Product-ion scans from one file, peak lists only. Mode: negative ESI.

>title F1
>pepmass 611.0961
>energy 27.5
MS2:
451.5126; 59,
339.9179; 60,
165.0170; 49,
116.9283; 56,
101.0126; 58,
71.0889; 100,
61.9882; 98
//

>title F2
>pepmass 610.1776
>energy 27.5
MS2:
61.9883; 100
//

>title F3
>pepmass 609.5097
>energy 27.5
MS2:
280.2360; 7,
279.2328; 100,
199.0973; 3
//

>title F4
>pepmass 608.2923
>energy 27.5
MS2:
61.9883; 100
//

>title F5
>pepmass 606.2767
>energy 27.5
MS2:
61.9883; 100
//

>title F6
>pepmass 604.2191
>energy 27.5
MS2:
604.2186; 59,
576.2242; 18,
560.2283; 5,
440.1665; 4,
439.1633; 35,
412.1697; 8,
411.1687; 100,
396.1448; 42,
368.1498; 8,
352.1555; 9,
328.1553; 6,
324.1591; 5,
263.0706; 7,
255.0658; 4,
240.0418; 3,
237.0927; 4,
235.0768; 5,
229.0499; 4,
227.0707; 4,
215.0349; 13,
212.0471; 9,
211.0397; 11,
209.0966; 6,
209.0603; 4,
201.0197; 4,
197.0603; 4,
195.0448; 4,
188.0115; 4,
187.0404; 9,
183.0449; 3,
159.0456; 6,
114.0558; 4,
61.9883; 22
//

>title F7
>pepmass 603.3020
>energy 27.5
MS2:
89.0244; 50,
88.9880; 100,
88.0041; 7,
60.9930; 18
//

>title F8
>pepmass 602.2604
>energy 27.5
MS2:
61.9883; 100
//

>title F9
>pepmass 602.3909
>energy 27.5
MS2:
61.9883; 100
//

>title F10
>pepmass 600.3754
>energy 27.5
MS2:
300.9323; 7,
124.1629; 5,
106.0894; 5,
61.9883; 100
//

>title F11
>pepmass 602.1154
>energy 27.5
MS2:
61.9883; 100
//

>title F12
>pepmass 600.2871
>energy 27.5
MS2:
61.9883; 100
//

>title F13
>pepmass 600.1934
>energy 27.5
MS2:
61.9883; 100
//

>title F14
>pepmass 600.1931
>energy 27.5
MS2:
61.9883; 100
//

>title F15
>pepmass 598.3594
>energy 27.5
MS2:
61.9883; 100
//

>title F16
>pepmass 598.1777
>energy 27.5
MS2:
535.1834; 5,
61.9883; 100
//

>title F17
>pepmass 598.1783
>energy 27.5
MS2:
61.9883; 100
//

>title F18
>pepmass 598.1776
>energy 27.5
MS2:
535.1835; 5,
61.9883; 100
//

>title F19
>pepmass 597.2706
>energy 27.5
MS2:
69.9462; 4,
69.9422; 3,
61.9883; 4,
59.0138; 100
//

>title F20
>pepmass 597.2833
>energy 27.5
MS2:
315.0495; 15,
282.2521; 5,
281.2487; 66,
241.0116; 23,
223.0011; 6,
152.9958; 100,
139.0401; 97,
124.0167; 38,
96.9695; 11,
78.9590; 60,
59.0138; 5
//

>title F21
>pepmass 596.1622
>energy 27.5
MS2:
61.9883; 100
//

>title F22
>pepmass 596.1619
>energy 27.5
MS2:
61.9883; 100
//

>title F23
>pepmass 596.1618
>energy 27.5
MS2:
533.1668; 4,
61.9883; 100
//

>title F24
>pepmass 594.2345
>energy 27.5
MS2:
594.2341; 78,
316.0543; 5,
315.0508; 100,
314.0430; 41,
300.0273; 40,
299.0196; 25,
271.0251; 8,
255.0300; 4,
227.0344; 5,
183.0453; 4,
166.9985; 8,
165.9907; 23,
164.9829; 8,
139.0036; 8,
137.9958; 8,
136.9880; 3,
133.0296; 4,
110.0010; 11
//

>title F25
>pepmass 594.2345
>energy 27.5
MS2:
315.0491; 8,
314.0431; 100,
299.0194; 33,
271.0245; 9,
255.0297; 4,
243.0294; 3,
227.0351; 4,
183.0451; 3,
165.9907; 7,
164.9827; 8,
133.0295; 5,
110.0009; 5
//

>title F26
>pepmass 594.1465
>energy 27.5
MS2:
559.3135; 23,
180.0667; 4,
129.1035; 4,
61.9883; 100,
59.0137; 4
//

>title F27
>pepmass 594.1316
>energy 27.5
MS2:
513.1260; 4,
469.1345; 7,
355.0814; 5,
307.0822; 11,
61.9883; 100
//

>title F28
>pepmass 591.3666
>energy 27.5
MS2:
277.2167; 100,
201.7807; 26,
88.9673; 27,
79.8809; 22,
61.9882; 38
//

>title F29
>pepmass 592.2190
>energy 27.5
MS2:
592.2174; 17,
565.2278; 8,
564.2234; 100,
549.2011; 4,
521.2048; 4,
425.1787; 6,
424.1768; 68,
409.1532; 7,
398.1588; 4,
384.1806; 5,
370.1657; 45,
353.0658; 26,
342.1696; 4,
325.0716; 14,
276.1029; 3,
239.0341; 5,
237.0912; 4,
227.0351; 3,
219.0811; 4,
209.0968; 4,
202.0270; 8,
201.0191; 4,
200.0479; 4,
199.0400; 4,
173.0242; 5,
109.0295; 23,
69.9520; 6,
61.9882; 4
//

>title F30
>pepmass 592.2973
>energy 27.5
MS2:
61.9883; 100
//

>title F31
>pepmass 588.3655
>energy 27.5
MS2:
61.9883; 100
//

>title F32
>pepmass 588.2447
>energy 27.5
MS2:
61.9883; 100,
59.0138; 10
//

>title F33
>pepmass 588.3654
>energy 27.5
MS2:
61.9883; 100
//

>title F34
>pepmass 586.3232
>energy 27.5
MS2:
61.9883; 100
//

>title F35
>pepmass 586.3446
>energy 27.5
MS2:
61.9883; 100
//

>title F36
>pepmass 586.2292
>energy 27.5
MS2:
61.9883; 100
//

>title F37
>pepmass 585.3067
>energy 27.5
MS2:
163.0401; 77,
119.0502; 100,
61.9883; 7
//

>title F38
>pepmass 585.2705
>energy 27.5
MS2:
525.3693; 7,
59.0138; 100
//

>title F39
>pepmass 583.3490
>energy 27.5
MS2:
291.2318; 4,
277.2180; 3,
101.0608; 38,
59.0138; 100
//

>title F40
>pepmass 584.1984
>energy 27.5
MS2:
61.9883; 100
//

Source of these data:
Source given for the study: Zanthoxylum armatum
MS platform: Q Exactive
Project: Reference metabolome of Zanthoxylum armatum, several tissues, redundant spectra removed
